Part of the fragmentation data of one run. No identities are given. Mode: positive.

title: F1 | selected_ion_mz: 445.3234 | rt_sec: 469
# Product m/z,Relative
445.325,100
443.334,31
375.112,28
196.981,27
163.069,25
297.057,25
218.101,24
263.104,23
187.037,22
347.190,22
309.132,21
359.219,21
159.121,21
220.095,20
285.131,20
349.118,20
127.075,19
181.080,19
387.218,19
248.155,19
315.711,19
207.088,18
295.183,18
296.015,18
371.277,18
387.261,18
166.986,17
275.155,17

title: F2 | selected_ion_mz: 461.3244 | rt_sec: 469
# Product m/z,Relative
461.324,100
459.339,69
256.157,40
238.165,36
412.310,36
121.069,35
370.227,34
400.135,32
191.060,30
310.835,30
361.854,30
179.062,30
446.263,30
458.368,30
305.162,29
336.216,29
376.148,29
394.047,29
433.232,29
231.135,28
235.116,28
321.230,28
139.005,28
251.108,28
263.165,28
378.189,28
169.117,27
83.947,27

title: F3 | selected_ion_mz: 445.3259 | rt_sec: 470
# Product m/z,Relative
445.326,100
443.326,37
401.296,33
275.164,26
443.288,23
157.081,21
297.177,21
329.162,21
109.064,19
135.030,19
200.131,19
387.202,19
195.097,19
151.034,18
378.139,18
169.039,18
333.171,18
339.207,18
391.223,18
435.285,18
303.121,17
359.174,17
335.176,17
359.249,17
173.046,16
282.921,16
174.136,16
284.164,16

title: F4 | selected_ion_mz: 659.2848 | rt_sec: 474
# Product m/z,Relative
659.282,100
307.149,33
295.146,28
181.040,28
291.223,28
186.123,27
361.184,27
610.418,27
376.316,26
402.352,26
523.203,26
657.417,26
305.201,25
599.334,25
197.090,24
348.980,24
275.164,24
309.125,24
341.219,24
491.348,24
628.901,24
241.003,23
348.215,23
378.317,23
389.234,23
451.098,23
563.201,23
247.197,23

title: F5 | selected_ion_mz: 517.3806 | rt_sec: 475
# Product m/z,Relative
515.351,100
169.029,90
429.364,82
298.940,76
427.329,76
479.521,76
263.162,75
219.095,74
514.363,72
386.248,71
429.310,71
377.288,67
142.934,65
206.076,65
301.122,65
427.847,65
277.212,62
451.216,62
108.092,61
362.319,61
514.318,61
193.087,60
292.192,60
359.903,60
489.219,60
497.353,60
291.115,58
380.267,58

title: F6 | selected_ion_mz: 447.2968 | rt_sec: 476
# Product m/z,Relative
447.292,100
445.318,56
445.286,27
333.273,25
310.271,23
282.108,22
331.271,22
174.997,21
250.147,21
445.250,21
173.075,20
287.155,20
307.291,20
319.193,20
444.259,20
290.687,19
335.184,19
344.230,19
375.242,19
135.114,19
169.092,19
187.800,19
221.083,19
345.191,19
327.096,18
393.194,18
195.094,18
217.162,18

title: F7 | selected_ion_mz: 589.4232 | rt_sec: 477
# Product m/z,Relative
589.422,100
587.339,28
531.325,24
309.171,23
163.070,22
123.115,22
293.126,21
405.204,20
428.829,20
289.178,20
418.277,20
133.086,19
189.167,19
287.162,19
249.107,19
164.928,18
279.155,18
519.368,18
568.728,18
307.099,18
321.242,18
375.057,18
502.266,17
529.359,17
229.185,17
313.181,17
319.218,17
333.198,17

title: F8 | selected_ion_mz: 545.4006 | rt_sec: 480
# Product m/z,Relative
545.396,100
489.244,33
339.987,31
255.099,28
476.338,27
131.876,26
360.123,26
489.318,25
542.390,24
228.968,24
301.079,23
389.244,23
543.483,23
503.321,23
305.154,22
542.292,22
211.096,22
433.218,22
265.094,21
367.183,21
469.202,21
501.380,21
435.271,21
483.338,21
335.255,20
136.039,20
175.108,20
267.107,20

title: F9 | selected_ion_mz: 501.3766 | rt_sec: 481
# Product m/z,Relative
501.377,100
158.966,22
131.069,17
428.323,16
109.104,16
229.122,16
361.715,15
99.050,14
264.097,14
289.102,14
132.980,14
352.138,14
496.047,14
445.251,14
151.118,13
319.195,13
433.247,13
415.332,13
439.154,13
123.039,12
423.280,12
277.174,12
282.013,12
333.282,12
403.149,12
219.096,12
306.898,12
346.877,12

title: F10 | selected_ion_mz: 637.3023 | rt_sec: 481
# Product m/z,Relative
581.238,100
582.240,66
525.177,64
581.297,57
635.392,56
583.246,46
226.952,44
281.127,43
526.191,42
363.314,38
125.028,37
325.178,34
221.178,34
246.138,33
250.177,33
283.116,32
635.459,32
265.104,32
340.967,32
333.264,31
187.051,30
249.110,30
252.123,30
354.904,30
166.085,30
251.112,30
381.189,30
393.237,30

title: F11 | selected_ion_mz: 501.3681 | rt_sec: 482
# Product m/z,Relative
501.368,100
464.167,30
337.191,29
342.247,28
247.160,27
315.249,26
445.243,26
421.251,25
485.372,25
279.152,24
307.163,24
109.969,24
233.149,23
159.971,23
463.181,22
382.994,22
147.002,21
403.200,21
470.367,21
499.349,21
292.241,21
320.226,21
499.294,21
90.974,20
131.005,20
195.107,20
249.142,20
259.207,20

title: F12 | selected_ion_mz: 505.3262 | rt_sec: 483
# Product m/z,Relative
363.287,100
503.368,98
503.312,86
95.066,77
263.066,75
277.150,74
135.119,64
267.129,63
502.351,63
123.082,62
223.091,62
195.095,60
376.180,60
401.304,60
249.192,56
292.128,56
297.133,56
446.352,56
488.297,56
162.062,53
198.990,53
503.233,53
151.150,52
256.260,52
412.857,52
123.040,51
137.095,51
249.113,51

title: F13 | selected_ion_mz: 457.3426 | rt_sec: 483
# Product m/z,Relative
457.349,100
397.247,18
293.163,18
123.039,17
191.058,17
127.118,17
132.098,17
271.021,16
277.243,15
182.081,15
235.123,15
455.269,15
97.101,14
371.274,14
209.079,14
342.206,14
180.142,14
290.148,14
419.235,14
194.085,13
401.208,13
263.230,13
366.130,13
109.065,13
193.118,13
233.122,13
281.170,13
359.092,13

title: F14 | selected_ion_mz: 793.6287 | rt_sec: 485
# Product m/z,Relative
221.171,100
405.217,42
250.175,38
439.132,33
231.060,32
251.188,30
406.300,29
137.043,28
178.123,28
339.183,27
660.798,27
697.329,27
222.177,26
362.180,26
184.066,25
291.214,25
427.244,25
297.161,25
321.238,25
269.183,24
308.172,24
369.176,24
406.348,24
605.565,24
123.075,23
136.073,23
154.090,23
204.930,23

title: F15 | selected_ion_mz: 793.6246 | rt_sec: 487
# Product m/z,Relative
266.169,100
221.173,74
250.176,70
362.295,64
222.178,51
408.306,50
236.155,49
301.206,40
267.168,34
443.229,33
411.218,33
466.867,31
202.988,30
407.186,30
181.102,30
197.074,30
215.975,29
619.579,29
151.120,28
270.965,28
567.352,28
253.169,28
344.234,28
362.930,28
430.871,28
405.246,27
791.527,26
118.848,26

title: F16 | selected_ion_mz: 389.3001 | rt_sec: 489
# Product m/z,Relative
387.282,100
151.079,64
148.121,58
329.242,55
184.983,54
123.117,51
276.150,50
387.235,50
161.093,46
308.143,46
332.265,46
149.018,45
232.120,45
268.935,45
303.199,45
246.041,44
333.202,44
131.002,42
223.044,42
251.121,42
263.156,42
195.098,40
236.994,40
249.104,40
278.969,40
387.184,40
276.114,39
260.162,38

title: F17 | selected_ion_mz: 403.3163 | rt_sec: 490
# Product m/z,Relative
403.312,100
182.097,20
401.302,17
387.285,16
138.098,16
243.180,15
137.136,15
130.995,14
198.134,14
250.258,14
109.098,14
115.075,14
219.084,13
289.105,13
385.345,13
401.247,13
309.129,13
140.117,13
147.115,13
358.225,13
263.159,12
235.098,12
331.202,12
333.248,12
347.217,12
149.115,12
333.158,12
345.198,12

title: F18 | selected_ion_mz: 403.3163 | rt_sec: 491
# Product m/z,Relative
403.315,100
339.385,24
347.229,22
143.099,22
111.078,20
206.880,20
277.183,20
332.211,19
209.188,19
123.040,18
179.066,18
293.174,18
299.216,18
343.198,18
293.136,18
400.368,18
313.195,17
358.222,17
166.961,17
254.251,16
101.067,16
175.068,16
231.084,16
171.109,15
210.934,15
322.249,15
161.091,15
214.898,15

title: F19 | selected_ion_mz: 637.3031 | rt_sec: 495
# Product m/z,Relative
581.240,100
637.304,73
582.242,29
393.084,25
525.178,25
583.240,24
635.444,16
527.193,14
351.172,14
379.709,13
251.123,12
561.216,12
137.060,12
193.079,12
195.123,12
635.401,12
509.299,11
215.140,11
309.119,11
606.404,11
136.064,11
139.071,11
187.152,11
376.211,11
253.137,10
266.148,10
265.103,10
337.020,10

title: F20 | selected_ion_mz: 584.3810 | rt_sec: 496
# Product m/z,Relative
584.387,100
400.137,55
582.351,48
297.065,44
254.168,41
155.147,41
177.123,41
166.088,39
175.130,39
199.097,39
301.161,39
109.106,37
301.230,37
144.077,36
232.132,36
346.999,36
443.292,35
533.323,35
226.944,34
315.118,34
491.230,34
229.107,33
460.850,33
582.812,33
134.103,33
299.027,33
293.136,32
385.268,32

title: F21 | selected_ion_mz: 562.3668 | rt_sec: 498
# Product m/z,Relative
562.365,100
251.127,37
117.086,30
281.133,25
560.399,25
137.099,21
362.919,21
432.243,21
349.146,20
106.957,20
300.221,19
401.223,19
210.108,19
316.135,18
483.316,18
147.095,17
350.275,17
164.077,16
290.134,16
440.258,16
333.266,16
123.037,15
348.293,15
226.951,15
288.925,15
335.271,15
395.202,15
560.512,15

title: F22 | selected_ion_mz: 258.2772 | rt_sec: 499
# Product m/z,Relative
130.997,100
109.098,26
97.097,25
159.111,23
203.147,22
201.078,21
179.150,20
149.006,19
175.034,19
103.051,18
207.072,18
121.098,18
199.113,17
126.999,17
156.080,17
188.978,16
178.992,15
130.072,14
171.101,8
185.072,8
151.073,4

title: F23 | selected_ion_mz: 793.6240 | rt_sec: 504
# Product m/z,Relative
221.173,100
250.176,80
408.301,41
266.172,34
236.162,33
184.066,22
362.298,20
405.256,19
226.946,18
251.179,18
249.167,18
605.552,18
410.333,17
267.171,16
222.173,16
192.136,14
406.297,13
164.102,12
555.272,12
178.117,11
143.099,10
177.128,10
193.080,9
278.212,9
405.331,9
307.198,9
406.179,9
249.208,9

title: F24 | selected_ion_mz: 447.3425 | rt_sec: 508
# Product m/z,Relative
445.274,100
123.038,94
445.335,76
295.194,75
405.215,68
364.282,66
215.105,62
277.143,62
445.224,61
209.087,60
333.273,59
178.963,58
347.893,54
335.173,52
444.328,52
239.162,51
313.162,51
385.232,51
386.296,51
151.028,49
125.017,48
179.059,48
257.255,48
327.259,48
267.120,46
385.271,46
390.276,46
193.082,45

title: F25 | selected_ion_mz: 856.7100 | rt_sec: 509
# Product m/z,Relative
184.071,100
853.679,18
856.720,14
681.811,11
852.677,11
590.457,10
794.613,9
185.075,9
531.261,9
461.251,9
471.653,9
437.178,9
546.266,9
474.369,8
499.180,8
503.324,8
199.186,8
320.187,8
786.322,8
854.705,8
270.978,7
301.213,7
353.046,7
393.243,7
703.080,7
852.959,7
151.074,7
175.131,7

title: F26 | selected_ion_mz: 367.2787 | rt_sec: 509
# Product m/z,Relative
313.201,100
150.065,95
163.113,92
123.078,90
139.071,90
293.200,86
365.186,85
137.129,81
325.332,81
164.108,80
264.164,80
367.281,80
109.100,76
269.120,76
277.139,76
179.099,75
201.160,75
249.153,75
319.168,75
140.115,71
164.915,71
193.086,71
222.087,71
235.137,71
256.256,69
253.093,68
143.001,66
340.253,66

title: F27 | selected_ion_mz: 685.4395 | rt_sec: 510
# Product m/z,Relative
685.432,100
499.268,38
255.107,36
302.215,36
176.067,36
237.117,36
683.482,36
361.290,35
311.127,34
373.306,32
264.847,31
351.248,31
275.155,30
455.297,30
216.921,30
97.044,29
683.588,29
339.091,28
208.066,28
291.101,28
299.084,28
586.425,28
186.124,27
257.089,27
291.217,27
303.123,27
351.010,27
422.156,27

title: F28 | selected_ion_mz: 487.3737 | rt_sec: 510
# Product m/z,Relative
487.373,100
429.324,23
485.375,22
275.152,21
439.144,20
191.076,18
485.126,18
226.121,17
417.154,17
307.158,17
123.039,16
165.050,16
305.107,16
319.175,16
336.804,16
348.152,15
298.159,15
174.063,15
178.088,15
371.155,15
391.208,15
123.064,14
280.963,14
445.393,14
457.317,14
206.865,14
419.315,14
137.132,13

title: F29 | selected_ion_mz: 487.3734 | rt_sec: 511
# Product m/z,Relative
487.381,100
347.213,25
485.358,25
185.013,19
178.118,19
170.100,18
177.096,16
383.114,16
400.331,16
284.984,15
326.892,15
418.338,15
249.138,15
193.074,14
199.096,14
233.228,14
271.080,14
197.035,14
243.131,14
267.149,14
287.142,14
471.318,14
331.315,13
158.966,13
281.197,13
429.251,13
207.132,13
239.064,13

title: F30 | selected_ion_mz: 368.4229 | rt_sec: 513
# Product m/z,Relative
368.427,100
149.094,38
256.267,37
137.133,35
200.126,30
281.144,30
95.088,29
195.110,28
251.113,26
109.061,24
295.137,24
212.167,23
339.198,23
123.040,23
333.231,23
324.325,21
311.142,21
144.879,20
144.008,19
159.056,19
361.420,19
303.199,17
162.116,16
300.161,13
175.113,13
216.904,13
366.261,13
181.084,12

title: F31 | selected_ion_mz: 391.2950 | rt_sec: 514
# Product m/z,Relative
389.245,100
123.115,41
279.188,32
225.010,27
209.108,26
175.073,22
194.959,22
123.043,21
166.089,21
221.113,20
282.949,19
335.148,19
153.052,19
301.120,18
310.212,18
327.202,18
357.164,18
391.298,18
264.281,17
277.130,17
180.070,17
203.823,17
250.970,17
277.170,17
349.223,17
194.787,16
263.156,16
279.132,16

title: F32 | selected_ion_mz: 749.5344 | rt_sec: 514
# Product m/z,Relative
749.532,100
378.303,67
211.098,50
387.925,48
746.476,48
505.278,47
747.525,47
336.929,42
365.282,41
455.346,41
378.206,40
438.245,40
207.178,39
417.358,39
186.119,38
184.067,38
221.169,38
226.952,38
319.123,38
337.700,38
725.110,38
197.122,37
347.266,37
349.130,37
410.241,37
486.882,37
383.204,36
482.810,36

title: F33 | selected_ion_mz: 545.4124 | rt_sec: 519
# Product m/z,Relative
543.439,100
543.328,73
543.360,62
543.394,60
251.129,58
204.960,56
370.974,56
433.355,56
109.095,54
457.385,54
373.355,53
149.137,52
345.202,52
389.148,52
133.085,50
377.118,50
197.085,49
223.102,49
361.233,48
375.281,48
408.741,48
359.427,46
391.231,46
437.389,46
209.110,45
319.250,45
374.278,45
415.281,45

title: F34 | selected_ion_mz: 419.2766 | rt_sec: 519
# Product m/z,Relative
419.273,100
417.232,56
207.135,42
167.071,40
173.048,40
145.965,39
331.220,35
151.037,33
361.266,33
212.079,32
257.098,32
116.049,31
381.767,31
107.082,30
164.922,30
285.095,30
119.087,30
141.049,30
188.945,30
297.273,30
165.048,29
303.150,29
375.173,29
417.272,29
145.091,28
267.119,28
373.209,28
397.746,28

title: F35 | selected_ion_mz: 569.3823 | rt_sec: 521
# Product m/z,Relative
226.946,100
329.179,76
280.192,63
263.117,61
277.174,60
235.127,59
102.914,44
303.116,44
227.951,44
279.118,44
236.137,43
155.103,42
459.266,42
567.349,41
141.128,40
566.255,40
180.062,38
355.151,38
137.137,37
261.139,36
333.184,36
363.265,36
385.917,36
443.242,36
567.363,36
327.158,35
445.349,35
446.247,35

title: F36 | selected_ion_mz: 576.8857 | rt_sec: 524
# Product m/z,Relative
576.880,100
574.417,90
574.374,65
575.373,57
279.118,43
573.375,43
573.439,38
279.177,37
174.800,35
210.113,33
214.148,32
131.066,29
151.086,29
155.100,29
111.081,27
138.061,27
402.238,26
137.097,26
292.241,26
305.139,26
347.299,26
457.306,26
115.069,25
311.184,25
574.468,25
188.103,25
363.234,25
440.309,25

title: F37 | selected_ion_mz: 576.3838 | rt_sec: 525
# Product m/z,Relative
573.409,100
576.386,81
277.176,79
550.573,62
205.118,61
182.138,59
323.164,57
543.395,54
573.350,54
210.113,53
273.178,53
574.351,51
445.324,50
499.429,50
207.092,49
320.849,49
496.241,49
559.505,49
250.192,48
574.487,48
477.237,47
314.747,46
317.160,46
435.735,46
188.103,45
309.173,45
520.572,45
129.019,44

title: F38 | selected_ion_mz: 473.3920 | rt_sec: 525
# Product m/z,Relative
473.392,100
361.133,22
305.090,20
471.383,17
471.333,16
307.100,15
151.169,14
152.147,14
363.219,14
213.165,13
369.210,13
219.125,12
317.177,12
407.315,12
401.212,12
391.402,12
389.188,12
146.941,11
387.331,11
151.152,11
219.037,11
249.148,11
381.662,11
393.357,11
415.354,11
471.253,11
163.113,11
406.688,10

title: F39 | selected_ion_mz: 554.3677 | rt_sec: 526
# Product m/z,Relative
554.368,100
552.798,45
551.361,34
123.079,32
267.230,27
417.370,26
166.085,25
288.917,25
382.211,25
465.445,25
427.223,24
509.339,24
270.327,23
173.075,23
210.113,23
347.147,23
256.114,22
293.156,22
146.091,22
551.222,22
193.198,21
273.171,21
535.393,21
180.134,21
423.254,21
463.343,21
488.420,21
552.045,21

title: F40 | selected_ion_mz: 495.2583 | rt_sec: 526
# Product m/z,Relative
495.262,100
288.919,27
166.082,25
493.253,23
94.071,23
211.092,22
369.260,22
493.313,22
121.098,19
197.169,18
220.927,18
289.051,18
123.042,17
141.054,17
335.246,16
165.165,16
243.143,16
492.312,16
131.073,16
212.056,16
221.113,16
226.945,16
256.078,16
435.224,16
307.172,15
237.109,15
259.049,15
311.141,15

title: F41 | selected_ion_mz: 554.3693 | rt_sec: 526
# Product m/z,Relative
554.369,100
552.621,28
551.353,26
236.079,25
325.149,24
210.064,23
552.358,22
115.080,21
210.112,21
279.125,21
467.228,21
232.132,21
254.142,21
166.085,20
320.261,19
333.278,19
417.923,19
551.591,19
133.086,19
128.980,18
259.046,18
423.201,18
292.237,18
341.150,18
401.260,18
419.348,18
512.339,18
211.121,17

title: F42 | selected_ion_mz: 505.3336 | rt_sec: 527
# Product m/z,Relative
505.335,100
503.396,52
503.333,49
503.322,46
324.313,32
503.236,31
443.353,30
202.891,28
193.126,27
373.240,27
437.240,27
446.364,27
185.129,26
391.307,25
109.102,24
125.093,24
150.097,24
177.088,24
444.330,24
489.211,23
137.062,23
181.084,23
191.137,23
317.244,23
373.302,23
443.309,23
129.098,22
307.148,22

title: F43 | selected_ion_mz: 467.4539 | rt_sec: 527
# Product m/z,Relative
449.442,100
467.456,67
208.166,64
450.447,58
451.429,41
406.439,37
418.823,37
281.312,36
210.181,35
465.306,34
147.112,34
139.106,33
422.443,33
277.150,32
377.192,32
104.105,31
253.157,31
109.100,30
251.121,30
348.212,30
352.175,29
119.083,28
223.082,28
231.063,28
323.142,28
451.327,28
112.141,27
351.192,27

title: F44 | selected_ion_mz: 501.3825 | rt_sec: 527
# Product m/z,Relative
501.388,100
499.369,49
499.411,41
291.227,38
499.333,37
199.144,34
226.950,34
157.091,33
483.352,32
273.181,31
277.150,31
417.228,31
109.062,30
239.097,30
121.065,29
123.117,29
487.289,29
183.044,28
307.162,28
443.332,28
180.142,28
124.080,27
317.269,27
263.127,26
326.874,26
413.305,26
137.139,26
193.112,26

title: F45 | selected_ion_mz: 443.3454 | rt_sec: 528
# Product m/z,Relative
443.348,100
441.340,67
385.229,31
126.041,29
95.082,26
264.161,26
357.243,26
196.103,24
253.135,24
264.896,24
153.131,23
207.081,23
365.244,23
115.075,23
402.302,23
293.883,22
163.144,22
263.156,22
401.264,22
402.270,22
256.162,21
109.104,21
249.183,21
120.124,20
152.115,20
373.152,20
143.066,20
201.101,20

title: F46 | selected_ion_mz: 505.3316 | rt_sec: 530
# Product m/z,Relative
505.335,100
503.354,95
503.397,66
503.284,41
485.394,39
502.360,38
209.082,36
151.076,36
395.013,36
319.113,33
123.111,32
375.320,32
429.332,31
284.283,31
169.084,30
212.991,30
293.252,30
347.214,29
177.097,28
308.899,28
401.252,28
445.382,28
123.080,28
125.097,28
171.054,28
219.167,28
149.126,27
219.146,27

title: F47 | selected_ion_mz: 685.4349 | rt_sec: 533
# Product m/z,Relative
685.437,100
683.385,26
263.120,24
303.150,20
155.110,18
435.037,18
273.111,17
467.405,17
319.186,16
528.434,16
532.383,16
296.197,15
389.266,15
540.855,15
307.180,15
620.515,15
275.165,14
661.063,14
115.075,14
311.281,14
363.230,14
497.500,14
291.118,14
410.687,14
601.442,14
683.492,14
278.184,13
391.311,13

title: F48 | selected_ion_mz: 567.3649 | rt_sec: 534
# Product m/z,Relative
277.174,100
327.160,65
565.377,65
285.276,45
226.949,44
191.104,38
565.329,36
111.122,32
532.854,30
471.100,28
440.183,27
564.366,27
313.185,26
123.113,24
169.193,24
247.244,24
563.466,24
207.055,23
385.197,23
361.385,23
263.175,22
533.364,22
461.952,22
493.385,21
145.096,21
186.999,21
462.341,21
115.077,20

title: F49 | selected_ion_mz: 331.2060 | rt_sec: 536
# Product m/z,Relative
331.206,100
199.150,25
105.074,24
248.103,23
163.075,22
285.166,21
184.120,19
141.087,18
123.080,17
203.039,16
287.088,16
200.850,16
240.265,15
248.125,14
329.203,14
329.109,11
184.974,11
323.779,2

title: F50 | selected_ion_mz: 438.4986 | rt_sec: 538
# Product m/z,Relative
438.504,100
242.278,12
304.059,9
238.218,9
278.055,9
127.120,8
192.132,8
181.078,8
206.149,8
191.176,8
225.109,8
278.205,8
123.037,8
176.909,8
233.174,8
208.803,7
214.262,7
333.206,7
148.119,7
279.192,7
343.150,7
377.680,7
108.090,7
169.040,7
182.210,7
409.282,7
383.052,6
352.680,6

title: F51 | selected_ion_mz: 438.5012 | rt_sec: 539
# Product m/z,Relative
438.503,100
214.260,12
215.263,7
195.133,6
311.160,6
111.116,6
180.097,6
146.110,6
186.222,6
151.084,5
135.115,5
121.094,5
205.138,5
123.040,5
295.154,5
317.210,5
109.094,5
218.214,5
127.145,5
158.129,5
267.238,5
278.232,5
298.346,5
364.146,5
150.092,4
223.175,4
263.125,4
164.109,4

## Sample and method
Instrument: maXis
Run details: setting: coral reef ARMS plate; material: filtrate of organisms from ARMS plate
Dataset: Indonesian Coral Reef ARMS
